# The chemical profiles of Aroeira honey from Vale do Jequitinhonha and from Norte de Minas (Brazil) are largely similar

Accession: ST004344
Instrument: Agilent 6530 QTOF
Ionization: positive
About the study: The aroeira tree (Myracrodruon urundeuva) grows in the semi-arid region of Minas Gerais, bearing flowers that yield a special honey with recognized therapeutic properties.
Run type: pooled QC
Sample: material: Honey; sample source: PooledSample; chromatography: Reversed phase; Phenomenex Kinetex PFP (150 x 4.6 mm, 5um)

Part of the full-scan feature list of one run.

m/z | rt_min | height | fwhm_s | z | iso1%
125.069 | 2.57 | 1.8e3 | 3 | - | -
228.087 | 2.57 | 1.7e3 | 6 | - | -
444.169 | 2.57 | 1.6e3 | 8 | - | -
775.216 | 2.57 | 1.4e3 | 4 | 2 | 74
288.110 | 2.57 | 1.4e3 | 5 | - | -
426.159 | 2.57 | 1.3e3 | 7 | - | -
337.166 | 2.57 | 1.1e3 | 4 | - | -
185.043 | 2.58 | 3.9e3 | 5 | - | -
522.202 | 2.58 | 3.5e3 | 4 | - | -
397.043 | 2.58 | 3.4e3 | 4 | - | -
354.611 | 2.58 | 3.2e3 | 4 | - | -
114.056 | 2.58 | 2.8e3 | 10 | - | -
182.033 | 2.58 | 2.6e3 | 3 | - | -
739.160 | 2.58 | 2.5e3 | 5 | - | -
217.069 | 2.58 | 2.4e3 | 2 | - | -
301.139 | 2.58 | 2.4e3 | 3 | - | -
606.190 | 2.58 | 2.4e3 | 4 | 2 | 48
848.255 | 2.58 | 2.2e3 | 6 | 2 | 73
349.130 | 2.58 | 2.0e3 | 5 | - | -
434.124 | 2.58 | 2.0e3 | 4 | - | -
242.103 | 2.58 | 1.8e3 | 2 | - | -
1091.332 | 2.58 | 1.8e3 | 5 | 1 | 63
694.187 | 2.58 | 1.7e3 | 5 | - | -
1015.306 | 2.58 | 1.7e3 | 8 | - | -
497.148 | 2.58 | 1.5e3 | 4 | - | -
245.061 | 2.58 | 1.5e3 | 3 | - | -
369.083 | 2.58 | 1.4e3 | 3 | - | -
1181.355 | 2.58 | 1.4e3 | 6 | 2 | 101
307.008 | 2.58 | 1.4e3 | 5 | - | -
596.174 | 2.58 | 1.3e3 | 5 | - | -
124.042 | 2.58 | 1.3e3 | 3 | - | -
1018.296 | 2.58 | 1.1e3 | 4 | - | -
290.159 | 2.58 | 1.1e3 | 7 | - | -
938.286 | 2.58 | 4.4e3 | 9 | 2 | 68
232.125 | 2.58 | 4.2e3 | 5 | - | -
622.171 | 2.58 | 3.0e3 | 3 | 2 | 50
416.167 | 2.58 | 2.9e3 | 3 | - | -
420.164 | 2.58 | 2.7e3 | 3 | - | -
1100.338 | 2.58 | 2.7e3 | 5 | 2 | 76
767.229 | 2.58 | 2.6e3 | 5 | 2 | 73
259.040 | 2.58 | 2.4e3 | 6 | - | -
184.073 | 2.58 | 2.3e3 | 4 | - | -
871.250 | 2.58 | 2.3e3 | 5 | - | -
867.242 | 2.58 | 2.1e3 | 9 | - | -
929.282 | 2.58 | 2.1e3 | 6 | 2 | 86
126.055 | 2.58 | 1.9e3 | 16 | - | -
369.033 | 2.58 | 1.9e3 | 4 | - | -
280.103 | 2.58 | 1.8e3 | 3 | - | -
361.076 | 2.58 | 1.7e3 | 4 | - | -
1010.307 | 2.58 | 1.6e3 | 7 | 2 | 72
143.018 | 2.58 | 1.5e3 | 3 | - | -
286.093 | 2.58 | 1.5e3 | 4 | - | -
460.157 | 2.58 | 1.4e3 | 3 | - | -
613.668 | 2.58 | 1.4e3 | 9 | - | -
302.138 | 2.58 | 1.2e3 | 8 | - | -
219.018 | 2.58 | 1.2e3 | 3 | - | -
703.196 | 2.59 | 4.8e3 | 3 | 2 | 43
114.092 | 2.59 | 3.7e3 | 4 | - | -
511.143 | 2.59 | 2.8e3 | 5 | - | -
142.086 | 2.59 | 2.7e3 | 3 | - | -
687.714 | 2.59 | 2.0e3 | 4 | - | -
532.641 | 2.59 | 1.9e3 | 6 | - | -
298.111 | 2.59 | 1.9e3 | 2 | - | -
337.020 | 2.59 | 1.6e3 | 4 | - | -
202.108 | 2.59 | 1.6e3 | 2 | - | -
1181.366 | 2.59 | 1.5e3 | 6 | 2 | 90
145.008 | 2.59 | 1.5e3 | 3 | - | -
937.269 | 2.59 | 1.3e3 | 7 | - | -
1262.389 | 2.59 | 1.3e3 | 5 | 2 | 101
1108.324 | 2.59 | 1.2e3 | 6 | 2 | 103
856.241 | 2.59 | 1.1e3 | 4 | - | -
1013.316 | 2.60 | 4.8e3 | 8 | 1 | 45
1019.312 | 2.60 | 3.3e3 | 5 | 2 | 73
247.041 | 2.60 | 2.2e3 | 6 | - | -
182.036 | 2.60 | 2.0e3 | 3 | - | -
1175.369 | 2.60 | 1.9e3 | 7 | 1 | 58
692.203 | 2.60 | 1.6e3 | 10 | - | -
1091.831 | 2.60 | 1.5e3 | 5 | 2 | 73
706.188 | 2.60 | 1.3e3 | 12 | - | -
531.142 | 2.60 | 1.2e3 | 6 | - | -
1190.369 | 2.61 | 2.8e3 | 7 | - | -
946.272 | 2.61 | 2.3e3 | 8 | 2 | 65
769.749 | 2.61 | 2.1e3 | 6 | - | -
1271.394 | 2.61 | 1.7e3 | 8 | 2 | 100
1027.303 | 2.61 | 1.5e3 | 6 | 2 | 101
649.177 | 2.61 | 1.3e3 | 5 | - | -
451.143 | 2.61 | 1.3e3 | 3 | - | -
1263.394 | 2.61 | 1.2e3 | 4 | - | -
1352.422 | 2.61 | 1.1e3 | 5 | 2 | 102
235.167 | 2.62 | 1.7e3 | 2 | - | -
1182.372 | 2.62 | 1.5e3 | 8 | - | -
1337.421 | 2.62 | 1.2e3 | 7 | - | -
729.157 | 2.63 | 2.5e3 | 6 | 1 | 42
1272.406 | 2.63 | 2.1e3 | 6 | 2 | 88
708.224 | 2.63 | 1.9e3 | 3 | - | -
711.144 | 2.63 | 1.5e3 | 7 | - | -
1355.425 | 2.63 | 1.1e3 | 4 | - | -
1288.389 | 2.63 | 2.9e3 | 4 | 2 | 93
370.155 | 2.63 | 1.9e3 | 4 | - | -
729.205 | 2.63 | 1.2e3 | 2 | - | -
